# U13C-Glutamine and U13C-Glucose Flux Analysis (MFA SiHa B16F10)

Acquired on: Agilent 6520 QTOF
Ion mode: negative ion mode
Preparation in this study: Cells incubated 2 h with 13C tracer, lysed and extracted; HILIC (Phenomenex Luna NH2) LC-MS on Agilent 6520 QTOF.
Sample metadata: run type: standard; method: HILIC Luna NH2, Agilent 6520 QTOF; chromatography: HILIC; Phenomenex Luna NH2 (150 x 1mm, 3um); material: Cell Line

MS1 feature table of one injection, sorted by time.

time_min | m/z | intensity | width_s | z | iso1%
0.13 | 727.992 | 7.3e2 | 34 | - | -
0.18 | 352.854 | 8.9e2 | 14 | - | -
0.25 | 285.047 | 1.1e3 | 12 | - | -
0.25 | 288.907 | 8.0e2 | 15 | - | -
0.27 | 465.161 | 1.8e3 | 12 | - | -
0.28 | 393.289 | 7.9e2 | 77 | - | -
0.32 | 254.904 | 8.4e2 | 16 | - | -
0.45 | 345.099 | 1.0e3 | 12 | - | -
0.45 | 418.074 | 8.6e2 | 13 | - | -
0.47 | 263.006 | 1.4e3 | 20 | - | -
0.53 | 335.900 | 7.7e2 | 7 | - | -
0.57 | 352.854 | 9.5e2 | 26 | - | -
0.58 | 274.053 | 9.6e2 | 20 | - | -
0.58 | 345.093 | 8.9e2 | 9 | - | -
0.58 | 254.907 | 8.4e2 | 6 | - | -
0.60 | 186.971 | 7.4e2 | 17 | - | -
0.65 | 329.094 | 9.0e2 | 28 | - | -
0.65 | 202.053 | 8.8e2 | 21 | - | -
0.65 | 388.814 | 7.3e2 | 19 | - | -
0.68 | 174.057 | 1.1e3 | 17 | - | -
0.68 | 199.170 | 7.3e2 | 37 | - | -
0.70 | 288.910 | 8.8e2 | 46 | - | -
0.70 | 254.904 | 8.0e2 | 9 | - | -
0.70 | 329.090 | 7.5e2 | 12 | - | -
0.73 | 209.068 | 1.2e3 | 56 | - | -
0.73 | 599.229 | 1.1e3 | 8 | - | -
0.73 | 205.159 | 7.8e2 | 47 | - | -
0.75 | 276.096 | 7.3e2 | 7 | - | -
0.77 | 332.269 | 1.1e3 | 79 | - | -
0.78 | 212.073 | 9.0e2 | 10 | - | -
0.78 | 318.147 | 8.8e2 | 41 | - | -
0.80 | 211.079 | 1.7e3 | 13 | - | -
0.80 | 388.818 | 9.5e2 | 12 | - | -
0.82 | 254.960 | 7.4e2 | 28 | - | -
0.85 | 254.954 | 8.6e2 | 10 | - | -
0.87 | 290.059 | 7.9e2 | 4 | - | -
0.90 | 599.229 | 1.3e3 | 8 | - | -
0.90 | 261.056 | 1.1e3 | 29 | - | -
0.90 | 968.000 | 1.0e3 | 82 | - | -
0.90 | 327.033 | 7.2e2 | 17 | - | -
0.92 | 263.009 | 1.4e3 | 13 | - | -
0.92 | 291.099 | 8.9e2 | 40 | - | -
0.92 | 407.157 | 7.4e2 | 28 | - | -
0.93 | 234.922 | 7.3e2 | 43 | - | -
0.95 | 171.138 | 1.2e3 | 54 | - | -
0.95 | 248.045 | 8.9e2 | 24 | - | -
0.95 | 277.116 | 7.4e2 | 14 | - | -
0.97 | 156.947 | 1.4e3 | 54 | - | -
0.97 | 352.858 | 8.9e2 | 5 | - | -
0.97 | 353.139 | 7.3e2 | 33 | - | -
0.98 | 406.158 | 1.8e3 | 107 | - | -
0.98 | 253.020 | 1.2e3 | 78 | - | -
0.98 | 121.030 | 8.3e2 | 41 | - | -
0.98 | 335.902 | 7.9e2 | 20 | - | -
1.00 | 290.061 | 8.4e2 | 6 | - | -
1.03 | 325.030 | 1.7e3 | 37 | - | -
1.05 | 192.070 | 1.2e3 | 56 | - | -
1.05 | 636.209 | 7.4e2 | 37 | - | -
1.07 | 261.054 | 1.2e3 | 6 | - | -
1.07 | 138.018 | 7.3e2 | 24 | - | -
1.08 | 227.201 | 1.4e3 | 86 | - | -
1.10 | 199.169 | 8.6e2 | 26 | - | -
1.12 | 599.229 | 1.1e3 | 8 | - | -
1.12 | 345.092 | 1.0e3 | 20 | - | -
1.13 | 174.060 | 1.2e3 | 47 | - | -
1.17 | 274.052 | 8.5e2 | 17 | - | -
1.17 | 119.975 | 7.8e2 | 71 | - | -
1.22 | 466.171 | 7.9e2 | 5 | - | -
1.22 | 334.137 | 7.5e2 | 9 | - | -
1.23 | 254.961 | 7.8e2 | 13 | - | -
1.27 | 274.054 | 9.0e2 | 18 | - | -
1.27 | 263.007 | 8.6e2 | 16 | - | -
1.28 | 599.232 | 1.2e3 | 62 | - | -
1.28 | 388.814 | 9.5e2 | 41 | - | -
1.28 | 277.117 | 8.0e2 | 29 | - | -
1.30 | 352.858 | 7.4e2 | 8 | - | -
1.32 | 272.100 | 1.0e3 | 27 | - | -
1.32 | 435.082 | 9.0e2 | 14 | - | -
1.33 | 261.057 | 1.2e3 | 55 | - | -
1.33 | 266.153 | 8.5e2 | 9 | - | -
1.35 | 353.135 | 7.8e2 | 6 | - | -
1.35 | 466.169 | 7.3e2 | 6 | - | -
1.37 | 354.852 | 8.7e2 | 43 | - | -
1.37 | 241.216 | 8.7e2 | 50 | - | -
1.38 | 235.180 | 1.2e3 | 59 | - | -
1.38 | 407.153 | 8.7e2 | 23 | - | -
1.38 | 691.973 | 7.4e2 | 15 | - | -
1.40 | 435.087 | 8.1e2 | 14 | - | -
1.42 | 212.076 | 1.0e3 | 38 | - | -
1.42 | 312.905 | 8.5e2 | 20 | - | -
1.42 | 234.924 | 8.3e2 | 16 | - | -
1.43 | 254.906 | 7.3e2 | 55 | - | -
1.43 | 318.146 | 7.2e2 | 14 | - | -
1.45 | 277.121 | 8.3e2 | 13 | - | -
1.47 | 263.005 | 9.5e2 | 14 | - | -
1.48 | 285.046 | 1.3e3 | 30 | - | -
1.48 | 352.853 | 9.4e2 | 30 | - | -
1.50 | 292.890 | 1.4e3 | 24 | - | -
1.53 | 386.817 | 8.8e2 | 92 | - | -
1.55 | 93.034 | 1.0e3 | 55 | - | -
1.58 | 210.930 | 1.5e3 | 25 | - | -
1.60 | 958.971 | 9.5e2 | 38 | - | -
1.60 | 334.142 | 8.2e2 | 16 | - | -
1.62 | 253.018 | 1.0e3 | 13 | - | -
1.63 | 691.980 | 8.0e2 | 19 | - | -
1.63 | 327.026 | 7.5e2 | 11 | - | -
1.63 | 138.019 | 7.4e2 | 23 | - | -
1.67 | 325.030 | 1.5e3 | 35 | - | -
1.67 | 635.207 | 1.1e3 | 101 | 1 | 44
1.67 | 352.856 | 8.1e2 | 22 | - | -
1.68 | 335.903 | 7.5e2 | 10 | - | -
1.70 | 599.236 | 1.1e3 | 12 | - | -
1.70 | 263.006 | 1.0e3 | 12 | - | -
1.72 | 465.158 | 1.6e3 | 15 | - | -
1.73 | 212.074 | 8.5e2 | 6 | - | -
1.75 | 332.269 | 9.0e2 | 11 | - | -
1.75 | 358.879 | 7.4e2 | 15 | - | -
1.80 | 327.030 | 7.4e2 | 9 | - | -
1.82 | 290.063 | 8.5e2 | 7 | - | -
1.85 | 233.047 | 1.6e3 | 43 | - | -
1.85 | 288.068 | 9.3e2 | 6 | - | -
1.85 | 257.046 | 8.1e2 | 22 | - | -
1.88 | 448.263 | 1.3e3 | 11 | - | -
1.88 | 463.267 | 1.1e3 | 7 | - | -
1.88 | 263.105 | 9.4e2 | 20 | - | -
1.88 | 217.004 | 8.9e2 | 16 | - | -
1.88 | 515.280 | 7.4e2 | 12 | - | -
1.88 | 487.271 | 7.2e2 | 8 | - | -
1.90 | 334.142 | 1.4e3 | 25 | - | -
1.90 | 449.288 | 1.4e3 | 4 | - | -
1.90 | 361.188 | 1.3e3 | 8 | - | -
1.90 | 350.108 | 1.1e3 | 6 | - | -
1.90 | 201.026 | 1.1e3 | 14 | - | -
1.90 | 699.386 | 9.0e2 | 29 | - | -
1.90 | 261.129 | 8.7e2 | 11 | - | -
1.90 | 431.181 | 8.7e2 | 6 | - | -
1.90 | 175.162 | 8.6e2 | 42 | - | -
1.90 | 402.145 | 8.4e2 | 11 | - | -
1.90 | 234.080 | 8.3e2 | 15 | - | -
1.90 | 209.071 | 8.2e2 | 8 | - | -
1.90 | 491.288 | 7.4e2 | 7 | - | -
1.92 | 347.093 | 1.8e3 | 13 | - | -
1.92 | 318.145 | 1.7e3 | 23 | - | -
1.92 | 447.268 | 1.6e3 | 6 | - | -
1.92 | 330.080 | 1.1e3 | 6 | - | -
1.92 | 461.277 | 1.1e3 | 12 | - | -
1.92 | 329.093 | 1.0e3 | 29 | - | -
1.92 | 373.122 | 9.5e2 | 14 | - | -
1.92 | 316.065 | 7.9e2 | 7 | - | -
1.92 | 495.289 | 7.8e2 | 11 | - | -
1.92 | 372.117 | 7.7e2 | 7 | - | -
1.93 | 289.067 | 1.6e3 | 9 | - | -
1.93 | 202.053 | 1.3e3 | 21 | - | -
1.93 | 416.265 | 1.1e3 | 11 | - | -
1.93 | 607.378 | 1.0e3 | 12 | - | -
1.93 | 288.910 | 1.0e3 | 28 | - | -
1.95 | 327.023 | 1.4e3 | 9 | - | -
1.95 | 61.989 | 1.1e3 | 22 | - | -
1.95 | 122.969 | 1.1e3 | 14 | - | -
1.95 | 375.134 | 1.0e3 | 9 | - | -
1.95 | 333.106 | 9.8e2 | 12 | - | -
1.95 | 220.066 | 9.1e2 | 17 | - | -
1.95 | 418.249 | 8.1e2 | 6 | - | -
1.95 | 319.141 | 7.3e2 | 20 | - | -
1.97 | 277.120 | 1.2e3 | 20 | - | -
1.97 | 285.047 | 1.2e3 | 24 | - | -
1.97 | 332.096 | 1.1e3 | 13 | - | -
1.97 | 233.924 | 1.0e3 | 19 | - | -
1.97 | 581.364 | 9.3e2 | 13 | - | -
1.97 | 513.277 | 9.2e2 | 6 | - | -
1.97 | 234.923 | 8.3e2 | 17 | - | -
1.97 | 310.901 | 7.9e2 | 37 | - | -
1.97 | 255.023 | 7.5e2 | 31 | - | -
1.98 | 447.273 | 1.6e3 | 23 | - | -
1.98 | 389.125 | 1.5e3 | 18 | - | -
1.98 | 422.111 | 1.0e3 | 17 | - | -
1.98 | 330.086 | 9.9e2 | 11 | - | -
1.98 | 431.172 | 9.2e2 | 13 | - | -
1.98 | 420.239 | 7.7e2 | 11 | - | -
1.98 | 430.243 | 7.4e2 | 12 | - | -
2.00 | 291.100 | 1.6e3 | 19 | - | -
2.00 | 286.911 | 1.6e3 | 75 | - | -
2.00 | 494.301 | 1.2e3 | 18 | - | -
2.00 | 134.971 | 1.1e3 | 22 | - | -
2.00 | 122.967 | 9.2e2 | 26 | - | -
2.00 | 347.210 | 8.1e2 | 9 | - | -
2.02 | 156.949 | 1.6e3 | 49 | - | -
2.02 | 208.936 | 1.5e3 | 7 | - | -
2.02 | 352.038 | 7.4e2 | 16 | - | -
2.03 | 432.262 | 1.6e3 | 26 | - | -
2.03 | 390.130 | 1.1e3 | 14 | - | -
2.03 | 306.148 | 7.2e2 | 25 | - | -
2.05 | 414.255 | 8.4e2 | 5 | - | -
2.05 | 463.276 | 8.1e2 | 7 | - | -
2.05 | 350.113 | 7.5e2 | 7 | - | -
2.07 | 192.069 | 1.6e3 | 40 | - | -
2.07 | 292.891 | 1.4e3 | 21 | - | -
2.07 | 250.074 | 1.2e3 | 18 | - | -
2.07 | 476.289 | 8.3e2 | 18 | - | -
2.08 | 254.959 | 1.3e3 | 34 | - | -
2.08 | 461.286 | 1.2e3 | 14 | - | -
2.08 | 404.232 | 1.0e3 | 22 | - | -
2.08 | 306.066 | 7.9e2 | 22 | - | -
2.08 | 477.284 | 7.6e2 | 13 | - | -
2.10 | 361.190 | 9.6e2 | 23 | - | -
2.10 | 246.942 | 8.5e2 | 22 | - | -
2.12 | 353.137 | 8.2e2 | 13 | - | -
2.12 | 470.256 | 8.0e2 | 24 | - | -
2.12 | 339.039 | 7.8e2 | 9 | - | -
2.17 | 473.286 | 1.4e3 | 24 | - | -
2.17 | 171.141 | 1.0e3 | 8 | - | -
2.17 | 388.134 | 8.7e2 | 9 | - | -
2.17 | 493.302 | 7.5e2 | 6 | - | -
2.18 | 433.292 | 1.8e3 | 30 | - | -
2.18 | 249.034 | 1.5e3 | 8 | - | -
2.18 | 475.295 | 1.2e3 | 24 | - | -
2.18 | 137.937 | 8.0e2 | 8 | - | -
2.18 | 655.412 | 7.9e2 | 17 | - | -
2.18 | 414.254 | 7.9e2 | 16 | - | -
2.20 | 448.269 | 9.6e2 | 21 | - | -
2.22 | 461.292 | 1.2e3 | 12 | - | -
2.23 | 515.293 | 7.4e2 | 11 | - | -
2.25 | 417.072 | 1.1e3 | 17 | - | -
2.25 | 261.128 | 1.0e3 | 22 | - | -
2.27 | 607.384 | 1.1e3 | 21 | - | -
2.28 | 459.300 | 1.1e3 | 10 | - | -
2.28 | 681.520 | 9.5e2 | 13 | - | -
2.28 | 289.060 | 7.6e2 | 6 | - | -
2.28 | 227.203 | 7.3e2 | 8 | - | -
2.30 | 261.125 | 9.5e2 | 23 | - | -
2.32 | 150.934 | 1.8e3 | 20 | - | -
2.32 | 433.287 | 1.3e3 | 7 | - | -
2.32 | 585.342 | 1.1e3 | 30 | - | -
2.32 | 417.077 | 1.0e3 | 9 | - | -
2.32 | 208.068 | 1.0e3 | 9 | - | -
2.32 | 150.987 | 7.4e2 | 14 | - | -
2.33 | 367.225 | 1.0e3 | 14 | - | -
2.35 | 98.952 | 1.2e3 | 29 | - | -
2.35 | 473.283 | 1.1e3 | 9 | - | -
2.35 | 304.169 | 9.4e2 | 42 | - | -
2.35 | 176.929 | 9.1e2 | 38 | - | -
2.35 | 267.106 | 8.3e2 | 13 | - | -
2.35 | 160.043 | 7.8e2 | 18 | - | -
2.37 | 356.332 | 1.3e3 | 22 | 1 | 38
2.37 | 223.134 | 1.1e3 | 14 | - | -
2.37 | 418.260 | 7.5e2 | 7 | - | -
2.37 | 350.306 | 7.3e2 | 17 | - | -
2.38 | 308.294 | 1.7e3 | 17 | 1 | 29
2.38 | 152.931 | 1.4e3 | 18 | - | -
2.38 | 644.568 | 7.5e2 | 6 | - | -
2.38 | 334.308 | 7.2e2 | 15 | - | -
2.40 | 396.348 | 1.6e3 | 20 | - | -
2.42 | 428.348 | 8.6e2 | 11 | - | -
2.45 | 655.582 | 1.4e3 | 12 | 1 | 60
2.45 | 388.816 | 1.3e3 | 14 | - | -
2.45 | 785.668 | 1.1e3 | 21 | 1 | 68
2.45 | 390.814 | 9.6e2 | 15 | - | -
2.45 | 477.323 | 9.5e2 | 9 | - | -
2.47 | 775.612 | 1.8e3 | 12 | 1 | 66
2.47 | 605.439 | 1.2e3 | 9 | - | -
2.47 | 267.110 | 1.0e3 | 8 | - | -
2.47 | 785.675 | 1.0e3 | 11 | 1 | 73
2.47 | 466.166 | 9.8e2 | 9 | - | -
2.47 | 692.654 | 9.0e2 | 22 | 1 | 41
2.47 | 713.595 | 8.2e2 | 13 | - | -
2.47 | 773.623 | 7.5e2 | 24 | - | -
2.48 | 401.327 | 1.5e3 | 13 | - | -
2.48 | 403.309 | 1.4e3 | 15 | - | -
2.48 | 761.571 | 1.2e3 | 11 | 1 | 74
2.48 | 225.081 | 8.9e2 | 8 | - | -
2.48 | 669.605 | 8.2e2 | 18 | - | -
2.48 | 547.415 | 7.5e2 | 9 | - | -
2.50 | 254.906 | 1.7e3 | 15 | - | -
2.50 | 551.343 | 1.7e3 | 14 | 1 | 53
2.50 | 673.250 | 1.6e3 | 16 | 1 | 60
2.50 | 402.318 | 1.4e3 | 29 | - | -
2.50 | 419.176 | 1.3e3 | 22 | - | -
2.50 | 281.249 | 1.3e3 | 17 | - | -
2.50 | 138.936 | 1.1e3 | 17 | - | -
2.50 | 545.424 | 1.1e3 | 17 | - | -
2.50 | 152.936 | 1.1e3 | 7 | - | -
2.50 | 404.306 | 8.2e2 | 21 | - | -
2.50 | 196.996 | 8.0e2 | 7 | - | -
2.50 | 687.583 | 7.5e2 | 13 | - | -
2.52 | 329.287 | 1.8e3 | 22 | - | -
2.52 | 275.105 | 1.4e3 | 14 | - | -
2.52 | 254.959 | 1.4e3 | 35 | - | -
2.52 | 150.939 | 1.2e3 | 6 | - | -
2.52 | 332.883 | 1.2e3 | 8 | - | -
2.52 | 261.051 | 1.1e3 | 10 | - | -
2.52 | 648.629 | 1.1e3 | 10 | - | -
2.52 | 367.343 | 1.0e3 | 26 | - | -
2.52 | 704.582 | 1.0e3 | 12 | - | -
2.52 | 753.560 | 1.0e3 | 21 | - | -
2.52 | 199.166 | 8.6e2 | 5 | - | -
2.52 | 356.850 | 7.5e2 | 22 | - | -
2.52 | 202.054 | 7.5e2 | 14 | - | -
2.52 | 333.270 | 7.3e2 | 7 | - | -
2.53 | 177.042 | 1.4e3 | 9 | - | -
2.53 | 314.918 | 1.3e3 | 7 | - | -
2.53 | 303.073 | 1.1e3 | 11 | - | -
2.53 | 514.781 | 1.0e3 | 7 | - | -
2.53 | 691.975 | 9.5e2 | 31 | - | -
2.53 | 718.580 | 8.8e2 | 9 | - | -
2.53 | 513.787 | 8.6e2 | 7 | - | -
2.53 | 454.813 | 8.5e2 | 5 | - | -
2.53 | 731.593 | 8.3e2 | 12 | - | -
2.55 | 321.075 | 1.5e3 | 6 | - | -
2.55 | 324.918 | 1.3e3 | 6 | - | -
2.55 | 611.315 | 1.3e3 | 7 | - | -
2.55 | 653.456 | 1.2e3 | 15 | 1 | 48
2.55 | 291.098 | 1.2e3 | 10 | - | -
2.55 | 199.171 | 1.0e3 | 19 | - | -
2.55 | 323.077 | 9.8e2 | 10 | - | -
2.55 | 751.566 | 9.5e2 | 18 | - | -
2.55 | 731.585 | 8.1e2 | 20 | - | -
2.55 | 276.883 | 8.0e2 | 8 | - | -
2.55 | 431.833 | 7.7e2 | 7 | - | -
2.57 | 727.991 | 1.4e3 | 15 | - | -
2.57 | 779.519 | 1.3e3 | 6 | - | -
2.57 | 450.930 | 1.2e3 | 7 | - | -
2.57 | 390.823 | 1.0e3 | 8 | - | -
2.57 | 407.261 | 7.3e2 | 18 | - | -
2.58 | 490.801 | 1.6e3 | 7 | 1 | 46
2.58 | 590.760 | 1.6e3 | 7 | - | -
2.58 | 393.289 | 1.3e3 | 18 | - | -
2.58 | 171.138 | 1.3e3 | 60 | - | -
2.58 | 432.830 | 1.2e3 | 5 | - | -
2.58 | 727.998 | 1.2e3 | 16 | - | -
2.58 | 413.823 | 1.0e3 | 6 | - | -
2.58 | 115.076 | 1.0e3 | 29 | - | -
2.58 | 373.050 | 9.7e2 | 6 | - | -
2.58 | 603.067 | 9.0e2 | 5 | - | -
2.58 | 209.069 | 8.8e2 | 11 | - | -
2.58 | 1015.990 | 8.8e2 | 10 | - | -
2.58 | 196.906 | 8.7e2 | 7 | - | -
2.58 | 492.806 | 7.4e2 | 7 | - | -
2.58 | 550.768 | 7.3e2 | 5 | - | -
2.60 | 214.913 | 1.6e3 | 9 | - | -
2.60 | 591.584 | 1.5e3 | 11 | - | -
2.60 | 681.535 | 1.5e3 | 18 | - | -
2.60 | 940.001 | 1.4e3 | 16 | - | -
2.60 | 275.878 | 1.4e3 | 7 | - | -
2.60 | 137.936 | 1.3e3 | 11 | - | -
2.60 | 453.814 | 1.2e3 | 6 | - | -
2.60 | 659.201 | 9.8e2 | 14 | 1 | 50
2.60 | 529.176 | 8.7e2 | 4 | - | -
2.60 | 237.092 | 8.5e2 | 9 | - | -
2.60 | 515.150 | 7.8e2 | 9 | - | -
2.62 | 146.027 | 1.8e3 | 11 | - | -
2.62 | 121.031 | 1.1e3 | 17 | - | -
2.62 | 519.107 | 1.1e3 | 18 | - | -
2.62 | 358.878 | 1.1e3 | 12 | - | -
2.62 | 761.576 | 9.4e2 | 6 | - | -
2.62 | 752.570 | 9.3e2 | 11 | - | -
2.62 | 684.601 | 8.6e2 | 19 | - | -
2.62 | 1002.919 | 7.8e2 | 34 | - | -
2.63 | 258.919 | 1.2e3 | 13 | - | -
2.63 | 627.557 | 1.2e3 | 22 | 1 | 52
2.63 | 319.147 | 9.4e2 | 10 | - | -
2.65 | 466.166 | 1.8e3 | 10 | - | -
2.65 | 651.604 | 1.8e3 | 7 | 1 | 41
2.65 | 386.818 | 1.0e3 | 41 | - | -
2.65 | 236.179 | 9.1e2 | 12 | - | -
2.68 | 227.201 | 1.3e3 | 34 | - | -
2.68 | 327.032 | 8.4e2 | 12 | - | -
2.68 | 150.932 | 7.7e2 | 30 | - | -
2.75 | 325.033 | 1.4e3 | 17 | - | -
2.77 | 156.947 | 1.5e3 | 27 | - | -
2.77 | 994.937 | 1.1e3 | 29 | - | -
2.77 | 435.082 | 1.0e3 | 18 | - | -
2.78 | 409.248 | 9.6e2 | 18 | - | -
2.80 | 275.105 | 9.0e2 | 14 | - | -
2.80 | 435.086 | 8.6e2 | 7 | - | -
2.80 | 284.267 | 7.3e2 | 21 | - | -
2.83 | 305.082 | 1.2e3 | 11 | - | -
2.83 | 233.043 | 9.3e2 | 10 | - | -
2.88 | 332.273 | 8.7e2 | 11 | - | -
2.90 | 98.952 | 1.1e3 | 23 | - | -
2.93 | 261.057 | 1.3e3 | 85 | - | -
2.93 | 198.954 | 7.5e2 | 20 | - | -
2.95 | 138.019 | 8.8e2 | 26 | - | -
2.95 | 176.927 | 7.9e2 | 34 | - | -
2.97 | 292.889 | 1.0e3 | 11 | - | -
2.98 | 292.891 | 1.4e3 | 60 | - | -
2.98 | 134.973 | 8.0e2 | 28 | - | -
3.00 | 272.105 | 1.1e3 | 6 | - | -
3.02 | 285.047 | 1.4e3 | 35 | - | -
3.05 | 138.940 | 7.3e2 | 33 | - | -
3.07 | 413.106 | 7.7e2 | 17 | - | -
3.10 | 253.018 | 1.0e3 | 33 | - | -
3.10 | 209.071 | 8.2e2 | 15 | - | -
3.12 | 287.052 | 8.2e2 | 13 | - | -
3.13 | 212.075 | 1.1e3 | 86 | - | -
3.18 | 409.252 | 8.1e2 | 7 | - | -
3.20 | 233.045 | 1.2e3 | 20 | - | -
3.23 | 409.245 | 8.9e2 | 8 | - | -
3.27 | 335.227 | 1.7e3 | 16 | - | -
3.27 | 272.102 | 1.2e3 | 13 | - | -
3.30 | 272.105 | 9.1e2 | 18 | - | -
